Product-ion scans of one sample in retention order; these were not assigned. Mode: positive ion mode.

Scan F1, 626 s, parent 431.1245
237.0833 | 100%
195.0359 | 75%
116.9678 | 20%
134.9785 | 3%

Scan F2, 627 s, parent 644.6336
644.6309 | 100%
262.2519 | 29%
282.2827 | 10%
626.6125 | 10%
280.2610 | 10%
264.2709 | 4%
250.2548 | 4%
252.2643 | 3%
290.2797 | 2%
262.2752 | 2%
264.2615 | 2%
382.4023 | 2%
278.2832 | 2%
614.6009 | 1%

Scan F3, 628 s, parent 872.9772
575.5023 | 100%
599.5031 | 61%
855.7435 | 29%
573.4873 | 14%
601.5176 | 13%
551.5023 | 5%
577.5226 | 5%
828.7236 | 3%

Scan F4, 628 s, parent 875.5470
602.5223 | 100%
576.5055 | 86%
601.5166 | 86%
575.5033 | 85%
577.5180 | 81%
578.5203 | 81%
858.7600 | 17%
573.4888 | 5%
857.7605 | 5%
604.5361 | 4%
574.4937 | 4%
603.5374 | 4%
263.2362 | 3%
579.5389 | 3%
313.2747 | 3%

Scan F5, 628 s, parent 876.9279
577.5156 | 100%
603.5295 | 82%
602.5222 | 44%
579.5260 | 42%
576.5065 | 37%
578.5235 | 36%
575.5026 | 18%
859.7658 | 15%
601.5189 | 10%
605.5425 | 3%

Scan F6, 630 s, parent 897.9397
600.5046 | 100%
894.7575 | 88%
599.5013 | 55%
880.7472 | 46%
576.5054 | 22%
615.4931 | 16%
264.2678 | 10%
575.5125 | 9%
598.4938 | 8%
602.5251 | 8%
624.4979 | 7%
265.2711 | 6%
616.6263 | 6%
617.5258 | 5%
287.2327 | 5%
712.6312 | 5%
894.8323 | 5%
614.6136 | 5%

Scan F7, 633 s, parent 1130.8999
1130.8999 | 100%
195.0356 | 33%
981.7908 | 30%
632.6253 | 5%
649.5237 | 3%
981.8364 | 3%
697.5211 | 3%
116.9684 | 3%
1112.8490 | 3%
1077.7849 | 3%
1028.8513 | 3%
632.6511 | 2%
1127.2551 | 2%
1070.8981 | 2%
726.5159 | 1%

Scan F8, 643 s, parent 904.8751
605.5497 | 100%
603.5351 | 64%
604.5364 | 21%
607.5624 | 13%
631.5648 | 12%
577.5173 | 10%
602.5258 | 9%
606.5525 | 8%
887.7994 | 7%
575.5054 | 4%
619.5335 | 4%
601.5242 | 4%

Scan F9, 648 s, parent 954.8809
633.5798 | 100%
937.8208 | 34%
653.5493 | 31%
627.5321 | 18%
605.5484 | 14%
655.5639 | 13%
287.2361 | 9%
599.5012 | 8%
681.5826 | 7%
625.5175 | 7%
203.1785 | 6%
269.2254 | 5%
341.3027 | 5%
367.3198 | 4%
631.5723 | 3%

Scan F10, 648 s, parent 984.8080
984.8121 | 100%
552.2018 | 5%
883.7721 | 3%
790.6168 | 3%
369.3486 | 2%
924.5441 | 2%
971.8029 | 1%
654.1868 | 1%
981.7339 | 1%
966.7114 | 1%
59.0651 | 1%
967.6699 | 1%
967.8586 | 1%
926.7629 | 1%

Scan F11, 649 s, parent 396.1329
202.0453 | 100%
257.2310 | 94%
149.0216 | 83%
201.0452 | 44%
175.1457 | 41%
135.1266 | 36%
161.1322 | 20%
379.2097 | 15%

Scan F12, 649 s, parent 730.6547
383.3672 | 100%
730.6469 | 42%
433.3279 | 5%
184.0686 | 3%

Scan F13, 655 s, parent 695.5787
398.3863 | 100%
397.3833 | 69%
695.5714 | 20%
580.5357 | 5%

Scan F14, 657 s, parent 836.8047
563.5373 | 100%
537.5205 | 87%
836.7991 | 66%
577.5161 | 27%
819.7749 | 13%
535.5118 | 10%
184.0727 | 9%
605.5448 | 5%
549.4902 | 4%
565.5485 | 4%
819.8004 | 4%
369.3536 | 4%
591.5639 | 3%

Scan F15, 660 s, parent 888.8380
888.8307 | 100%
591.5698 | 92%
589.5560 | 42%
587.5389 | 20%
871.8187 | 16%
601.5238 | 13%
867.7803 | 9%
603.5402 | 8%
629.5527 | 3%
615.5723 | 3%
565.5541 | 3%

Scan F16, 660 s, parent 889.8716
592.5752 | 100%
591.5732 | 46%
590.5582 | 40%
872.8159 | 33%
588.5465 | 21%
589.5554 | 20%
602.5269 | 19%
601.5211 | 16%
587.5392 | 12%
619.5215 | 8%
607.5679 | 7%
605.5486 | 6%
604.5282 | 5%
604.5497 | 4%
616.5654 | 4%
562.5462 | 4%
577.5201 | 3%
887.0299 | 3%

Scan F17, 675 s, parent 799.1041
411.0477 | 100%
217.0177 | 56%
605.0750 | 31%
799.1040 | 16%
587.0556 | 4%
393.0410 | 4%

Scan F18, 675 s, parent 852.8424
579.5313 | 100%
579.5671 | 75%
551.5382 | 53%
565.5573 | 37%
578.5227 | 33%
551.5045 | 27%
553.5074 | 15%
552.5066 | 14%
835.8184 | 14%
577.5215 | 8%
593.5560 | 7%
593.5821 | 5%
817.6799 | 4%
549.4974 | 4%
607.5576 | 4%
835.7878 | 4%
552.5314 | 4%
537.5243 | 4%

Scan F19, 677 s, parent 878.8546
579.5310 | 100%
605.5471 | 99%
579.5665 | 87%
577.5201 | 54%
578.5192 | 54%
577.5517 | 35%
604.5363 | 31%
591.5718 | 25%
861.8246 | 19%
603.5330 | 11%
565.5616 | 8%
581.5405 | 7%
860.7651 | 7%
622.4920 | 6%
551.5374 | 6%
576.5052 | 6%
580.5235 | 5%
597.4904 | 5%

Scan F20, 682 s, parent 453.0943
259.0645 | 100%
217.0174 | 42%
453.0932 | 34%

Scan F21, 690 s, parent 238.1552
116.9681 | 100%
196.0390 | 93%
117.9717 | 50%
195.0358 | 44%
238.1547 | 9%
134.9787 | 7%
88.9381 | 7%
114.9533 | 6%
135.9808 | 5%
196.1440 | 4%

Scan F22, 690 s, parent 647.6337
647.6337 | 100%
453.0921 | 2%
259.0645 | 2%
629.4099 | 1%
195.0348 | 1%
645.5864 | 1%
569.2875 | 1%
111.1196 | 1%
217.0165 | 1%

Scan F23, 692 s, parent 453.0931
259.0649 | 100%
217.0172 | 36%
453.0939 | 26%

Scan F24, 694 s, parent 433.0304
238.9999 | 100%
433.0302 | 30%
217.0158 | 15%
195.0350 | 5%
238.0829 | 4%

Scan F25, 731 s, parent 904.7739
605.5470 | 100%
603.5334 | 57%
604.5377 | 33%
607.5593 | 13%
602.5208 | 9%
624.5018 | 8%
606.5544 | 7%
622.4872 | 7%
901.8793 | 7%
887.7996 | 6%
631.5668 | 6%
577.5142 | 5%
575.5012 | 5%

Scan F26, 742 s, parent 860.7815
860.7719 | 100%
563.5035 | 19%
601.5186 | 17%
561.4894 | 14%
575.5048 | 5%
587.5012 | 4%
589.5195 | 3%
843.7392 | 3%
800.4438 | 2%
472.9654 | 2%
782.5726 | 1%
858.0365 | 1%
677.5580 | 1%
577.5150 | 1%
675.6320 | 1%
600.5061 | 1%
842.9986 | 1%
830.6566 | 1%

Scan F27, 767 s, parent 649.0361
455.0104 | 100%
238.9994 | 24%
649.0357 | 18%
630.9907 | 10%

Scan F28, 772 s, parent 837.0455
819.0408 | 100%
448.9932 | 65%
643.0218 | 46%
837.0530 | 16%
393.0358 | 12%

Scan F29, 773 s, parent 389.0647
195.0361 | 100%
116.9683 | 31%
371.0549 | 16%
134.9783 | 6%
389.0651 | 5%

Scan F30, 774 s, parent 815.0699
621.0403 | 100%
603.0300 | 100%
797.0594 | 69%
427.0118 | 57%
815.0700 | 48%
324.9053 | 5%
445.0230 | 4%

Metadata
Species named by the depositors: Homo sapiens/Rattus norvegicus
Method: QTOF positive mode
Project: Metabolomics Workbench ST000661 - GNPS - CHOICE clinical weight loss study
